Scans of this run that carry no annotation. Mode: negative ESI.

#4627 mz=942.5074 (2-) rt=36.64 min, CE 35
1242.6381:999 921.7786:617 624.4504:596 864.7075:427 1243.7363:358 1079.5776:314 1145.6340:250 787.4875:192 642.4791:154 924.9802:128 1080.6589:128 496.4559:110 925.7426:109 912.8603:108 1388.7019:107 625.5090:100 1146.8186:83 582.4424:72 751.0498:72 833.5198:61 1062.5024:57 1485.7924:56 479.3557:51 1097.6726:46 801.4240:46 855.7891:45 722.4833:45 913.6087:42 788.4849:41 660.6140:39 746.5074:37 856.5762:36 739.5443:35 1037.5610:34 1389.8312:31

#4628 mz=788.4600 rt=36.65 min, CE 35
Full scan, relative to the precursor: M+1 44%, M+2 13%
744.5076:999

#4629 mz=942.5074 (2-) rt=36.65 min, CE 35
1242.6472:999 921.7809:652 624.4009:615 1243.6665:535 1079.5972:332 787.5295:238 1145.6387:221 864.4936:214 925.7623:194 924.9997:181 1080.5984:179 865.2925:168 625.5312:165 496.3171:152 912.8018:137 642.4010:133 1146.6023:116 1388.6967:111 1244.7908:94 582.3916:85 913.6470:84 751.6633:74 1389.6168:71 788.5680:70 855.8773:61 722.3900:58 926.6027:58 922.8210:56 479.2205:54 1081.4811:51 746.0944:51 739.4435:44 833.6241:44 723.6877:42 802.1926:38 454.3881:35

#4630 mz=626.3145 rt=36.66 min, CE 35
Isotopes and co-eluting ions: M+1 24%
608.3568:999 384.2802:864 241.2159:569 366.2245:442 413.3683:417 327.2693:310 609.4468:305 326.2066:137 495.4211:125 497.4006:90 479.3444:89 395.3380:80 512.4235:76 494.8035:70 592.2786:65 367.2469:55 373.1584:45 564.3734:37 212.1016:34 349.1158:31

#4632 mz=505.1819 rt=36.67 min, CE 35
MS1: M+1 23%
252.0877:999

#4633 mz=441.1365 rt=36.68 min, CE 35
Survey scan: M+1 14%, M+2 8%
220.0487:999 252.1958:185

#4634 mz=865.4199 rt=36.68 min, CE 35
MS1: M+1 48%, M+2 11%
847.4231:999 719.4815:196 639.4716:41

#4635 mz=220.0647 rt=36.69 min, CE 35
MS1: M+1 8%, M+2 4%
171.9808:999 127.9733:388 176.0040:178 173.0856:170 129.0224:85 148.0684:81 176.9863:30

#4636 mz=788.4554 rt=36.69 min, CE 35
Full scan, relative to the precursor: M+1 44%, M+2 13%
744.4987:999

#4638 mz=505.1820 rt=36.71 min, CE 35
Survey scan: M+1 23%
252.0592:999

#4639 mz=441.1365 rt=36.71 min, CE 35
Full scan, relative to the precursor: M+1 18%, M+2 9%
220.1262:999 252.1688:142

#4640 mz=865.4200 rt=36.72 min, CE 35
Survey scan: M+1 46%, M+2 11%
847.4409:999 719.4763:201 639.4995:40

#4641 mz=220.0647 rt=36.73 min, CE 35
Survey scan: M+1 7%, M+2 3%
171.9828:999 128.0186:417 173.0651:239 176.0323:179 129.0259:119 147.9814:63 177.1069:50

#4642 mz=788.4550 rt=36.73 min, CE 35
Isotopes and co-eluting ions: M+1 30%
744.5005:999

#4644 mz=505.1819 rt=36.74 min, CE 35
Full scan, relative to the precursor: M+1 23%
252.0805:999

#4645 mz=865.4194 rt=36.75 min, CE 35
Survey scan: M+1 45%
847.4177:999 719.4664:195 639.5491:39

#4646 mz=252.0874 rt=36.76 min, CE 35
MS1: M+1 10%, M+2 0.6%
208.0570:999 87.9423:228 209.0876:225 145.9830:201 119.0083:194 180.0459:192 162.9808:117 181.0616:32

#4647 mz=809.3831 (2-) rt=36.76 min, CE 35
787.5851:999

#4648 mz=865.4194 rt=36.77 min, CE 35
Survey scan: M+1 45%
847.4363:999 848.3995:453 719.4869:164 720.4523:81 639.5396:35

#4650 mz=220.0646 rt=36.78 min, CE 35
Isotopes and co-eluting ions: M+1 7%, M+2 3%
172.0913:999 127.9873:415 176.1016:201 148.0654:72

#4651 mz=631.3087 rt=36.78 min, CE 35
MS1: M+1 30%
502.3817:999 503.4218:517 613.3256:267 614.3394:159 224.1264:136 259.2197:96 587.5154:59 387.2384:53 243.1742:51 588.5121:45 225.1508:33 569.4225:33 388.3637:30

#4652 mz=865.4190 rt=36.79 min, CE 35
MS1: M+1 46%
847.4487:999 848.4283:468 719.4470:174 720.5415:90 639.4709:37

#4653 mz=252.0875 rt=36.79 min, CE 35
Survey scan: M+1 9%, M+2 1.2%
208.0988:999 87.9177:236 146.0164:195 180.0400:183 119.0031:179 209.1138:143 162.9980:117

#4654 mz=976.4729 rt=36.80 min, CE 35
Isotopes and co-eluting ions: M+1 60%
958.4980:999 959.4745:433 941.4854:358 928.4532:297 946.5817:244 560.4271:190 861.6072:155 762.4669:144 934.3636:123 911.4886:99 914.4953:96 630.4563:77 940.4798:73 719.4753:69 910.5788:56 923.5399:51 893.5240:50 916.4888:41 929.6040:35

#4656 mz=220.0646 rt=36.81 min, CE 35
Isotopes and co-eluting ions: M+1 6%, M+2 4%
172.0179:999 127.9849:426 176.0069:224 148.0343:73

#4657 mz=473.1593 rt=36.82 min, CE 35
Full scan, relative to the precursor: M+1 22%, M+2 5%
220.0265:999 252.0694:716 455.3051:61

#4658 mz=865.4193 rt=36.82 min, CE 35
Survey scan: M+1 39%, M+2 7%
847.4256:999 848.3965:443 719.4775:154 720.4670:75 639.5105:41

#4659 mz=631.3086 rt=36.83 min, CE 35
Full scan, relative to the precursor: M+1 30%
502.3607:999 613.3631:311 503.3694:286 224.1166:127 614.3495:91 259.1732:76 587.4584:62 387.2579:59 243.1216:49 569.4491:33

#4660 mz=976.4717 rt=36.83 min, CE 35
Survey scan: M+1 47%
958.4978:999 959.4649:473 941.4973:358 928.5175:346 946.5442:233 560.4051:215 861.5100:166 762.4442:160 934.5800:126 719.5080:109 914.4890:104 911.4980:90 630.4724:82 940.6247:81 929.6193:57 923.5890:46 910.4768:45 916.6699:42 720.5220:41 893.5159:39 647.3455:33

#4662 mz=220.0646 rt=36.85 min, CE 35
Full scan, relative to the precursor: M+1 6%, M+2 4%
171.9925:999 127.9895:425 175.9877:178 148.0271:63

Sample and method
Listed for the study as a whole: food metagenome, blank sample
MS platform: LTQ-FT (Thermo Fisher Scientific)
Sample: organism: food metagenome; food: Cheese (Parmesan)
Study: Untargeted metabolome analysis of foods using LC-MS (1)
